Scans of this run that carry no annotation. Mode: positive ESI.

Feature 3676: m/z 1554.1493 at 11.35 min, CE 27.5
[125.000,3%], [184.074,100%], [185.077,5%], [786.602,3%], [787.608,2%]

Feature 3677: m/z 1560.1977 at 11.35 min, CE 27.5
[123.574,2%], [125.000,3%], [170.365,3%], [171.505,3%], [183.368,2%]
[184.074,100%], [184.922,3%], [228.972,3%], [297.235,3%], [328.126,3%]
[331.156,3%], [391.329,4%], [411.192,3%], [936.031,5%], [936.490,4%]
[1236.458,5%], [1269.844,5%]

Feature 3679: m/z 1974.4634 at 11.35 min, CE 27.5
[146.982,47%], [159.925,10%], [174.278,11%], [184.074,84%], [207.414,13%]
[603.538,25%], [604.532,16%], [625.519,100%], [626.522,29%], [740.693,17%]
[749.519,71%], [750.510,22%], [753.942,18%], [808.585,71%], [1175.258,19%]
[1354.307,20%], [1514.447,18%]

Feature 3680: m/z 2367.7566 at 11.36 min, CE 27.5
[184.074,100%], [195.670,11%], [198.090,20%], [223.725,11%], [315.386,14%]
[491.574,18%], [603.541,20%], [625.516,79%], [626.522,34%], [749.511,67%]
[750.517,29%], [808.590,60%], [809.586,27%], [844.885,18%], [1529.001,23%]
[1571.868,23%], [2161.677,25%]

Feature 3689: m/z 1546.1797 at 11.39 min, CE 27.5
[124.182,1%], [125.000,2%], [131.114,1%], [132.715,1%], [161.437,1%]
[161.549,1%], [163.081,1%], [184.074,100%], [346.102,2%], [402.519,2%]
[543.300,2%], [760.585,3%], [786.611,3%], [1000.206,2%], [1146.323,3%]
[1350.061,3%]

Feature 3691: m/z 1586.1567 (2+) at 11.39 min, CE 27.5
[502.330,7%], [603.539,20%], [604.544,6%], [625.519,100%], [626.521,38%]
[637.865,5%], [749.511,64%], [750.514,31%], [786.599,20%], [787.609,9%]
[808.585,98%], [809.588,47%], [810.592,10%], [812.524,8%], [813.534,10%]
[1289.487,5%], [1698.393,6%], [2923.854,7%], [3150.619,7%], [3169.132,7%]

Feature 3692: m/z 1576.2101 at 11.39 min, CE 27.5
[125.000,3%], [146.982,22%], [184.074,100%], [184.098,1%], [185.077,18%]
[186.078,9%], [198.090,2%], [326.990,1%], [465.242,2%], [469.278,2%]
[603.539,12%], [625.518,44%], [625.618,2%], [626.528,3%], [749.512,27%]
[779.397,2%], [786.604,1%], [787.608,2%], [808.585,25%], [809.585,2%]
[836.536,1%], [842.923,2%]

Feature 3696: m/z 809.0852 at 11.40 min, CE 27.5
[57.070,2%], [67.054,2%], [69.070,1%], [71.073,1%], [71.086,2%]
[81.070,3%], [83.086,1%], [85.101,2%], [86.097,30%], [91.950,9%]
[91.956,2%], [95.086,3%], [109.102,3%], [111.117,1%], [123.118,1%]
[146.982,100%], [164.993,1%], [184.074,11%], [188.009,1%], [267.269,2%]
[465.239,3%], [507.294,2%], [603.536,16%], [604.538,3%], [625.519,43%]
[626.522,6%], [749.512,8%], [750.511,1%]

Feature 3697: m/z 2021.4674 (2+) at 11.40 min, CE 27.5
[309.808,5%], [390.586,5%], [426.614,5%], [538.212,5%], [603.539,12%]
[625.517,62%], [626.521,16%], [749.512,60%], [750.515,22%], [808.583,100%]
[809.590,34%], [810.598,8%], [918.689,6%], [2085.533,7%]

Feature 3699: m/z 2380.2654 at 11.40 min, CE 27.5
[184.073,9%], [198.089,8%], [205.804,8%], [454.665,12%], [495.845,15%]
[603.538,32%], [625.519,100%], [626.523,17%], [749.508,69%], [750.514,15%]
[808.586,81%], [809.591,31%], [1541.510,13%]

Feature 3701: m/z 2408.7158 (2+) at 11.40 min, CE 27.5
[389.063,15%], [410.320,19%], [603.540,23%], [625.522,60%], [625.878,17%]
[626.527,39%], [649.525,29%], [749.519,55%], [750.526,34%], [751.525,21%]
[808.585,100%], [809.591,57%], [810.597,23%], [1324.581,20%], [1693.296,22%]
[2085.459,23%]

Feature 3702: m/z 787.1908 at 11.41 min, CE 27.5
[86.097,3%], [125.000,1%], [184.074,100%], [185.077,3%]

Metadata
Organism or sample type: Mus musculus
Mass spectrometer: Thermo Q Exactive Orbitrap
This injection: treatment: dimethyl fumarate; medium: high-fat diet; material: blood plasma; sample source: Plasma; diet: HFD; chromatography: Reversed phase; Thermo Acclaim C30 (150 x 2.1mm,3um)
Title: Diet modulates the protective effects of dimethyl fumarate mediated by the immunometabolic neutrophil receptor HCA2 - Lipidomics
